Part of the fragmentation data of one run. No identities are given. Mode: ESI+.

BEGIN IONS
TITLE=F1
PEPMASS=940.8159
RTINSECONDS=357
410.942 9
444.922 9
446.920 10
480.901 63
481.902 8
482.898 100
483.901 12
484.896 53
485.898 10
486.890 12
END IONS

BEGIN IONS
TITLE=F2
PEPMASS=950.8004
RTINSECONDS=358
410.940 14
412.941 27
446.920 16
448.917 27
482.896 49
484.895 81
485.895 29
486.890 100
487.893 20
488.889 45
END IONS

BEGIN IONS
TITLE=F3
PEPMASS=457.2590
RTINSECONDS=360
122.975 42
132.974 28
183.999 57
219.972 19
255.952 100
256.957 26
257.947 35
272.975 25
422.941 26
457.254 31
END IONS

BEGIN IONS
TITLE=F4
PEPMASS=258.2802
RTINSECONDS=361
100.989 5
167.075 5
191.872 6
199.059 6
202.984 5
214.144 5
239.095 6
256.257 7
256.299 46
258.279 100
END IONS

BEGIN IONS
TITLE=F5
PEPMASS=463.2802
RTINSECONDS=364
184.000 20
199.124 14
255.946 15
257.951 19
263.101 14
274.970 19
423.971 12
452.731 13
460.916 29
463.276 100
END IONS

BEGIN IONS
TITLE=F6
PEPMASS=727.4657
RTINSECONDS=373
110.977 3
133.082 3
355.198 3
425.172 3
442.097 3
493.204 3
535.152 3
603.534 3
654.538 3
727.460 100
END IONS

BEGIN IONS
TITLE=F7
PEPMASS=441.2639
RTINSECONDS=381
108.992 6
153.186 6
211.082 7
280.052 7
335.189 10
353.207 7
370.203 7
381.194 6
419.230 7
441.260 100
END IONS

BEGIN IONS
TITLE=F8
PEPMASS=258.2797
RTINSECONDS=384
138.140 7
151.114 7
189.162 10
197.110 7
227.123 8
228.108 9
240.130 8
247.971 7
252.299 8
258.279 100
END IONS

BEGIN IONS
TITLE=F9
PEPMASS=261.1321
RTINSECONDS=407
108.088 5
128.068 5
176.946 6
181.065 6
181.118 5
209.193 6
259.109 9
259.158 5
259.283 23
261.130 100
END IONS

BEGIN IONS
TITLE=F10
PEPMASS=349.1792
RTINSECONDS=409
193.122 7
211.013 4
255.961 5
291.919 5
316.233 4
321.935 5
325.872 4
347.165 5
347.213 5
349.178 100
END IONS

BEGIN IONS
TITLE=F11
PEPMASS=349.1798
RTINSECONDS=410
125.101 6
235.131 5
236.144 4
238.871 5
273.148 5
278.895 6
309.211 5
327.224 5
347.256 7
349.178 100
END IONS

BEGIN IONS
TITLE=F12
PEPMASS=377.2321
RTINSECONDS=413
193.076 5
199.065 5
223.129 13
271.154 5
279.155 12
291.232 5
334.893 6
337.166 5
375.247 10
377.230 100
END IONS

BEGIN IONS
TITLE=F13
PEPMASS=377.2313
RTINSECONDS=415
155.101 5
194.129 4
223.129 12
277.132 6
279.155 38
280.155 8
291.005 4
293.015 5
375.250 5
377.229 100
END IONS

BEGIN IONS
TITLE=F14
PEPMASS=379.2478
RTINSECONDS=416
150.069 9
165.089 17
209.115 12
235.146 10
249.144 18
261.146 20
279.094 10
279.157 100
280.155 14
377.227 44
END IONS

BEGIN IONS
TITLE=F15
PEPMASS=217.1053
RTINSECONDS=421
116.049 11
129.978 11
153.107 11
171.099 11
179.147 11
185.112 15
200.037 10
200.852 10
215.100 11
217.104 100
END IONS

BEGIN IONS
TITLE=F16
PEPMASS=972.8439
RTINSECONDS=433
422.958 17
424.957 18
426.958 18
460.935 27
494.913 22
496.912 100
497.912 18
498.906 87
499.914 21
500.912 25
END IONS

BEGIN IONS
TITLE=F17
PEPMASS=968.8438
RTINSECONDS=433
226.949 15
422.963 20
424.955 16
458.939 26
460.935 20
494.911 49
495.914 14
496.910 100
497.907 19
498.904 44
END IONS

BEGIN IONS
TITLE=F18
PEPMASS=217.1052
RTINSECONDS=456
118.023 9
126.051 10
143.935 7
183.033 7
207.096 9
214.919 8
215.086 11
215.106 9
215.173 7
217.105 100
END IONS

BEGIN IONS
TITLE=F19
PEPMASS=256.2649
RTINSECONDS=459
93.069 5
102.093 7
158.932 5
166.053 5
189.096 7
189.160 7
211.992 6
214.220 6
246.920 4
256.262 100
END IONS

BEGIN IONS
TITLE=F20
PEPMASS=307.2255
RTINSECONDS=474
183.068 5
191.051 5
202.868 5
235.016 5
243.208 5
251.150 6
305.158 58
305.229 5
305.342 7
307.223 100
END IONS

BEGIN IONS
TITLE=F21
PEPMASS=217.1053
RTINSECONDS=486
95.095 5
143.034 6
155.103 6
157.884 8
185.128 6
199.157 7
200.936 5
215.090 11
215.125 13
217.104 100
END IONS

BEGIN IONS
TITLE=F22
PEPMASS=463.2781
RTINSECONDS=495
129.012 25
213.196 32
287.155 30
334.151 25
383.903 23
425.908 21
428.248 34
461.177 25
461.232 25
463.278 100
END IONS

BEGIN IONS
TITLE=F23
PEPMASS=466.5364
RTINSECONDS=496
129.988 4
140.140 4
242.280 4
265.962 7
283.162 4
463.282 11
463.773 11
464.285 13
464.787 4
466.535 100
END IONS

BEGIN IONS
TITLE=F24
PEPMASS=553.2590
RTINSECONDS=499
119.086 5
226.953 4
253.138 5
288.926 5
419.171 7
441.286 4
485.290 5
525.191 4
551.354 24
553.256 100
END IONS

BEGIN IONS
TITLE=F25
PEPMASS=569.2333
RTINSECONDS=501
221.140 7
226.949 10
298.914 6
362.937 13
363.946 7
367.184 8
491.147 7
499.105 7
566.333 7
569.226 100
END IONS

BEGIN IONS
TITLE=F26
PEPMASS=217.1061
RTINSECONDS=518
96.854 6
105.039 6
156.975 5
180.931 8
186.113 6
203.137 7
215.091 8
215.124 7
217.103 100
END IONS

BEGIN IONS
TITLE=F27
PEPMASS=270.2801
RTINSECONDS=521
99.035 6
117.126 6
119.133 6
135.947 6
158.952 7
173.104 6
192.148 8
194.123 7
225.110 6
270.280 100
END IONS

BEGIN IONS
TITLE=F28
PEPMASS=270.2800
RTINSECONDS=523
131.000 6
158.954 6
207.223 9
225.226 8
237.130 11
270.280 100
END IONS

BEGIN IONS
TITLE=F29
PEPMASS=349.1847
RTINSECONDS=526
139.145 8
142.088 9
165.156 8
289.154 7
290.737 9
291.191 8
318.167 7
347.188 7
347.239 9
349.182 100
END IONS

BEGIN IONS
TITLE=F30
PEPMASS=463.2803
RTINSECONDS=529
132.991 87
154.000 70
173.080 70
242.288 78
327.929 70
372.785 73
394.219 73
399.242 80
431.272 100
461.197 68
END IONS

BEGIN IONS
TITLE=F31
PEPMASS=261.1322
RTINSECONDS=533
104.943 8
115.077 7
135.078 6
201.123 6
207.139 7
240.136 8
259.049 5
259.114 7
259.154 9
261.130 100
END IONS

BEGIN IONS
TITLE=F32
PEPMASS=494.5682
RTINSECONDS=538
121.930 5
127.106 7
173.083 6
184.891 6
220.940 7
226.949 11
288.920 20
395.731 6
492.552 12
494.567 100
END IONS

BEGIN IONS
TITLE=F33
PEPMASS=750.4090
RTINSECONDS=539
226.950 9
478.047 6
606.898 6
685.551 6
693.350 10
709.381 100
710.381 44
711.383 54
712.381 18
750.408 6
END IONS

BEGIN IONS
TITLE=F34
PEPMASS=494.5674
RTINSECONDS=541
140.069 4
166.088 5
226.951 9
227.051 4
237.187 4
288.917 11
409.241 4
430.239 5
463.281 5
494.565 100
END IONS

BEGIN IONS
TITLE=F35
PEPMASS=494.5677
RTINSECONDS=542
226.951 8
242.275 6
327.195 6
356.918 7
423.363 8
424.340 8
471.764 7
471.816 6
492.548 8
494.567 100
END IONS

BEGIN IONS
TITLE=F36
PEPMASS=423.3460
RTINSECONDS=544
220.940 9
263.236 5
310.823 4
357.159 4
367.165 5
385.236 5
401.257 5
421.229 13
421.277 5
423.344 100
END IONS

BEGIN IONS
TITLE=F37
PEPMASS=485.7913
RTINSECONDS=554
158.962 28
226.950 41
240.140 22
288.914 41
482.560 23
483.256 60
483.358 26
483.532 24
484.232 23
485.787 100
END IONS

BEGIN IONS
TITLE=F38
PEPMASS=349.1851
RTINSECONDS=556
160.130 7
216.928 7
232.803 8
257.226 6
259.132 8
261.122 6
305.929 6
347.165 11
347.238 6
349.181 100
END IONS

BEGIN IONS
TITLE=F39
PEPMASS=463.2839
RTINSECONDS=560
165.084 87
243.119 96
317.167 100
346.783 81
349.847 87
352.794 79
386.243 79
407.878 83
431.756 83
442.847 81
END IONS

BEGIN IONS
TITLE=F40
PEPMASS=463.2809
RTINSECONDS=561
188.100 30
194.075 37
297.151 32
350.860 29
359.883 29
386.242 39
441.536 36
460.293 37
461.458 32
463.287 100
END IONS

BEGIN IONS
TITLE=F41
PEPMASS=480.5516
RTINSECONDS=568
184.104 6
226.962 6
254.284 6
319.372 6
334.147 5
357.087 6
394.073 5
439.309 6
448.283 6
480.550 100
END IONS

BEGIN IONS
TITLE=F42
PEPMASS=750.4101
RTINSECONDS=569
226.948 4
694.347 4
709.379 100
710.383 59
711.380 51
712.385 26
713.387 5
746.851 4
747.504 4
747.548 5
END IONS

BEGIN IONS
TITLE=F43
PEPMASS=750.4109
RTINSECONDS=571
226.952 8
612.512 4
693.348 4
694.343 4
709.379 100
710.381 57
711.380 53
712.385 20
713.378 6
747.568 4
END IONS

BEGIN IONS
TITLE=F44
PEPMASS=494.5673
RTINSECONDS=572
199.121 5
220.946 5
226.954 11
270.311 8
288.922 6
469.808 6
491.295 6
492.280 7
492.551 9
494.566 100
END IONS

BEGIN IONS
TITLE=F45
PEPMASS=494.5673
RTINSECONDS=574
135.961 3
226.952 10
270.325 3
288.923 4
356.906 5
435.324 3
463.282 3
492.293 4
492.547 5
494.565 100
END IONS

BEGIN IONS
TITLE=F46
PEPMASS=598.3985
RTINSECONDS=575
88.877 9
226.952 21
339.227 10
362.929 11
582.377 11
587.403 12
595.327 9
595.382 82
596.391 36
598.399 100
END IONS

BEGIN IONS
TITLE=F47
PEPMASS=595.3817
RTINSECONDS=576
64.928 9
133.084 15
257.958 7
266.174 9
281.236 7
288.928 7
442.257 7
494.559 8
586.747 9
595.383 100
END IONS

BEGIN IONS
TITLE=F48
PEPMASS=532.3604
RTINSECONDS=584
226.951 10
232.127 11
333.329 9
395.234 11
430.919 11
465.206 13
521.374 17
529.316 13
529.888 12
532.356 100
END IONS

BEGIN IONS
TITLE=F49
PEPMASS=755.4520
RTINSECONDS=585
329.245 9
695.341 11
696.352 13
710.384 55
711.376 100
712.291 9
712.381 59
713.378 17
714.385 16
755.453 17
END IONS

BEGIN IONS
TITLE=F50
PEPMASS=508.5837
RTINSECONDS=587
166.088 6
171.070 6
188.102 7
190.835 6
226.951 9
243.159 7
373.212 12
499.362 8
506.272 7
508.582 100
END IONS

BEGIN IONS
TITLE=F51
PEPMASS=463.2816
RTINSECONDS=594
177.112 54
242.281 100
330.906 52
415.280 61
415.336 69
452.274 68
455.327 60
455.849 73
461.297 87
463.275 75
END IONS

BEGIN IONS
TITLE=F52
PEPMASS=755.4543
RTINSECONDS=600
226.950 10
271.086 9
400.819 9
430.926 8
655.311 10
699.947 9
710.385 29
711.381 100
712.379 67
713.387 21
END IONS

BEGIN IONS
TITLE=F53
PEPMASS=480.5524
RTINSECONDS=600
189.011 3
235.041 2
241.103 3
243.293 3
343.202 2
348.922 2
413.260 2
441.296 3
458.433 2
480.549 100
END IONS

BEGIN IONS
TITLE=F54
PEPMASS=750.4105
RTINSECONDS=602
709.380 100
710.383 43
711.381 52
712.386 17
750.410 4
END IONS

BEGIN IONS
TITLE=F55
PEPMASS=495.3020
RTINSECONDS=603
226.951 5
288.919 1
294.938 1
316.788 1
362.921 1
403.221 1
487.063 1
492.557 2
493.553 1
495.299 100
END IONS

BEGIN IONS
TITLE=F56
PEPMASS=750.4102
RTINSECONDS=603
226.946 6
693.345 12
694.357 4
695.347 9
709.379 100
710.380 58
711.377 84
712.382 31
713.380 6
748.846 5
END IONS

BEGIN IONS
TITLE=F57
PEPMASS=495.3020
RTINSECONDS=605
158.959 3
226.951 22
288.919 3
294.935 3
362.929 3
456.317 3
492.301 3
492.558 3
493.221 3
495.299 100
END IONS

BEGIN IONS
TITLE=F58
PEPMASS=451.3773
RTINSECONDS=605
143.081 8
166.088 9
300.199 8
380.964 7
413.258 11
429.327 9
435.178 7
448.249 8
449.299 9
451.374 100
END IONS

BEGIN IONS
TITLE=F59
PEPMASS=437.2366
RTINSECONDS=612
184.893 14
199.090 10
288.907 9
314.197 9
320.857 14
355.217 9
396.987 11
435.124 10
435.225 8
437.235 100
END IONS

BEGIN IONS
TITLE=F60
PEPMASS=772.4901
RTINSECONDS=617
226.952 100
227.954 25
362.927 24
430.908 28
431.930 16
499.898 17
566.896 16
605.890 21
634.879 28
772.487 66
END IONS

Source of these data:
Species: Cyanobacteria
Instrument: maXis
Preparation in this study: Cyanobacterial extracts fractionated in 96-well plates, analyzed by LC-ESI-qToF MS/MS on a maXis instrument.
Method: LC-ESI-qToF MS/MS, maXis
Title: Cyanobacteria
